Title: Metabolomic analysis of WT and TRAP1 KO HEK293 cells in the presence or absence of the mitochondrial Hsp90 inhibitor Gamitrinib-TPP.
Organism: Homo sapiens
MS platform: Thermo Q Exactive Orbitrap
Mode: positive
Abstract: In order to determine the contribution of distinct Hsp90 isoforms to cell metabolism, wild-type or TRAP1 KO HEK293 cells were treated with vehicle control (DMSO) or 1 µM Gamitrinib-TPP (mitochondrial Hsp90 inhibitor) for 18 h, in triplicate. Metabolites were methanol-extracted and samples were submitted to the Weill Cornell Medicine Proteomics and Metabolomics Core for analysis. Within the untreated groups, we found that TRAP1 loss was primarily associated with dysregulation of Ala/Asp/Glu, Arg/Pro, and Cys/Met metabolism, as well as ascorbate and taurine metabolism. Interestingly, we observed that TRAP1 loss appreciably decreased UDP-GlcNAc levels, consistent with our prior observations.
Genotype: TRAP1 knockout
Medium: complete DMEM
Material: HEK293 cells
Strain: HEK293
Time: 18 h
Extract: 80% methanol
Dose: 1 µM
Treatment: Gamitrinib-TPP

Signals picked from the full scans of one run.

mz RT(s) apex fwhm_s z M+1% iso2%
265.177 401 1.5e4 120 - - -
265.956 401 1.4e4 55 - - -
147.022 401 1.4e4 48 - - -
164.930 401 1.3e4 17 - - -
102.103 401 1.3e4 9 - - -
319.054 401 1.3e4 23 - - -
263.031 402 1.3e4 37 - - -
168.946 404 1.0e5 95 - - -
470.213 404 2.1e4 11 - - -
316.080 404 1.9e4 69 - - -
304.008 405 2.5e4 67 - - -
295.971 405 1.9e4 15 - - -
238.012 406 1.6e5 16 1 6 -
180.102 406 5.9e4 17 - - -
253.986 406 3.1e4 13 - - -
322.990 406 2.4e4 15 - - -
286.943 406 1.6e4 72 - - -
275.968 406 1.4e4 8 - - -
112.051 408 8.8e4 23 - - -
259.994 408 3.4e4 15 - - -
264.108 408 2.7e4 15 - - -
250.080 408 2.6e4 16 - - -
279.039 408 1.4e4 12 - - -
249.001 408 1.4e4 41 - - -
320.015 409 2.0e4 13 - - -
250.892 409 1.7e4 80 - - -
218.034 409 1.5e4 51 - - -
199.001 410 6.2e4 62 - - -
329.006 410 3.7e4 80 - - -
200.997 410 2.6e4 29 - - -
296.918 410 1.6e4 92 - - -
178.086 412 2.0e5 16 1 10 -
228.098 412 6.1e4 19 - - -
179.994 412 2.8e4 88 - - -
210.957 412 2.7e4 80 - - -
344.984 412 2.0e4 45 - - -
324.907 412 1.5e4 94 - - -
153.102 412 1.4e4 291 - - -
262.982 413 9.9e4 64 - - -
247.004 413 8.7e4 75 - - -
200.128 413 2.2e4 46 - - -
223.008 413 1.9e4 76 - - -
250.949 413 1.8e4 63 - - -
134.071 413 1.3e4 31 - - -
237.979 414 1.4e4 72 - - -
90.977 414 1.3e4 35 - - -
144.102 417 1.8e5 18 1 8 -
352.062 418 4.3e4 15 - - -
189.123 418 3.8e4 17 - - -
332.045 418 2.5e4 19 - - -
308.001 418 1.5e4 15 - - -
450.041 418 1.3e4 13 - - -
233.113 419 1.6e5 14 1 11 -
316.014 419 5.1e4 15 - - -
326.029 419 2.0e4 15 - - -
335.020 419 1.8e4 13 - - -
390.348 419 1.4e4 224 - - -
308.027 421 3.1e4 17 - - -
311.001 421 2.1e4 17 - - -
153.139 421 2.0e4 42 - - -
327.008 421 1.5e4 176 - - -
371.013 421 1.3e4 9 - - -
250.042 422 1.1e5 15 1 10 -
286.036 422 7.6e4 17 1 15 -
266.016 422 2.9e4 17 - - -
531.996 422 2.6e4 17 - - -
172.075 422 2.5e4 11 - - -
169.097 422 2.4e4 41 - - -
142.948 422 2.0e4 60 - - -
413.155 422 2.0e4 10 - - -
283.982 422 1.8e4 14 - - -
378.014 422 1.7e4 13 - - -
160.108 422 1.6e4 14 - - -
164.128 422 1.5e4 18 - - -
394.161 422 1.4e4 10 - - -
182.191 422 1.3e4 9 - - -
285.052 422 1.3e4 6 - - -
157.086 422 1.3e4 13 - - -
268.009 423 8.0e4 17 - - -
264.054 423 7.2e4 15 - - -
327.063 423 6.4e4 14 - - -
118.065 423 6.3e4 14 - - -
251.077 423 5.1e4 13 - - -
369.112 423 4.8e4 11 - - -
286.086 423 4.6e4 14 - - -
410.138 423 4.1e4 11 - - -
578.155 423 3.7e4 9 - - -
473.097 423 3.6e4 11 - - -
455.070 423 3.1e4 11 - - -
76.076 423 2.8e4 23 - - -
174.160 423 2.6e4 26 - - -
416.143 423 2.3e4 11 - - -
562.176 423 1.8e4 6 - - -
215.077 423 1.8e4 148 - - -
534.191 423 1.7e4 5 - - -
556.173 423 1.6e4 8 - - -
154.061 423 1.6e4 116 - - -
181.015 423 1.6e4 38 - - -
184.062 423 1.5e4 65 - - -
509.971 423 1.3e4 11 - - -
190.086 425 2.1e5 14 1 15 -
207.113 425 2.1e5 11 1 15 -
226.024 425 1.9e5 15 1 10 9
292.053 425 1.5e5 18 1 14 -
167.083 425 1.5e5 13 - - -
149.060 425 1.4e5 14 1 11 -
131.049 425 1.4e5 13 1 10 -
289.103 425 8.4e4 15 1 18 -
391.094 425 7.0e4 14 1 30 -
311.085 425 6.7e4 17 - - -
103.054 425 6.1e4 14 - - -
172.116 425 5.8e4 74 - - -
368.039 425 4.9e4 17 - - -
413.084 425 4.7e4 11 - - -
482.088 425 3.6e4 11 - - -
584.172 425 3.4e4 10 - - -
270.058 425 3.2e4 17 - - -
305.081 425 3.1e4 14 - - -
481.093 425 2.9e4 13 - - -
479.114 425 2.7e4 11 - - -
437.103 425 2.7e4 11 - - -
91.054 425 2.6e4 14 - - -
237.087 425 2.5e4 13 - - -
77.038 425 2.5e4 11 - - -
432.120 425 1.8e4 8 - - -
421.137 425 1.7e4 11 - - -
165.078 425 1.5e4 10 - - -
164.067 425 1.4e4 15 - - -
79.054 425 1.4e4 9 - - -
139.098 426 1.0e5 19 - - -
295.028 426 9.7e4 15 - - -
144.081 426 7.6e4 14 - - -
150.077 426 7.2e4 15 - - -
487.989 426 3.1e4 17 - - -
180.044 426 3.0e4 30 - - -
148.076 426 2.9e4 11 - - -
457.119 426 2.7e4 11 - - -
107.049 426 2.4e4 13 - - -
245.149 426 2.1e4 18 - - -
518.214 426 2.0e4 6 - - -
540.195 426 1.8e4 8 - - -
232.154 426 1.8e4 10 - - -
245.060 426 1.6e4 9 - - -
266.172 426 1.6e4 5 - - -
352.986 426 1.5e4 15 - - -
122.547 426 1.4e4 9 - - -
148.097 427 8.4e4 14 - - -
172.097 427 2.6e4 18 - - -
226.048 427 2.4e4 50 - - -
243.170 427 2.4e4 10 - - -
270.005 427 2.3e4 14 - - -
331.988 427 2.1e4 14 - - -
330.037 427 2.0e4 15 - - -
171.101 427 1.5e4 212 - - -
168.077 427 1.4e4 79 - - -
160.097 428 3.4e4 23 - - -
177.991 428 2.2e4 11 - - -
227.069 428 1.5e4 45 - - -
183.024 428 1.5e4 23 - - -
115.075 428 1.4e4 50 - - -
139.123 428 1.3e4 10 - - -
233.149 431 9.7e4 15 - - -
152.071 431 5.7e4 26 - - -
134.027 431 3.8e4 14 - - -
148.043 431 3.2e4 15 - - -
599.270 431 2.9e4 24 2 60 -
335.127 431 2.4e4 8 - - -
439.112 431 2.3e4 9 - - -
376.154 431 2.3e4 9 - - -
176.038 431 1.8e4 19 - - -
250.178 431 1.8e4 17 - - -
182.048 431 1.4e4 10 - - -
183.113 431 1.3e4 31 - - -
363.126 432 9.4e4 10 1 21 -
370.154 432 2.8e4 13 - - -
207.081 432 1.9e4 25 - - -
184.133 432 1.4e4 116 - - -
128.082 432 1.4e4 14 - - -
153.102 432 1.4e4 10 - - -
167.055 432 1.3e4 15 - - -
106.086 433 1.3e5 19 - - -
132.094 433 9.9e4 14 - - -
132.091 433 5.1e4 12 - - -
175.119 433 3.7e4 26 - - -
357.109 433 2.8e4 10 - - -
204.994 433 1.6e4 8 - - -
133.099 435 2.2e5 10 - - -
103.087 435 1.3e5 207 - - -
200.176 435 4.3e4 15 - - -
132.121 435 2.5e4 9 - - -
147.113 435 1.9e4 88 - - -
120.102 435 1.6e4 20 - - -
261.043 436 6.7e4 14 - - -
79.990 436 5.5e4 28 - - -
345.187 436 3.2e4 10 - - -
250.051 436 3.2e4 50 - - -
164.071 436 2.9e4 23 - - -
460.224 436 2.3e4 10 - - -
361.164 436 2.2e4 7 - - -
454.004 436 2.1e4 10 - - -
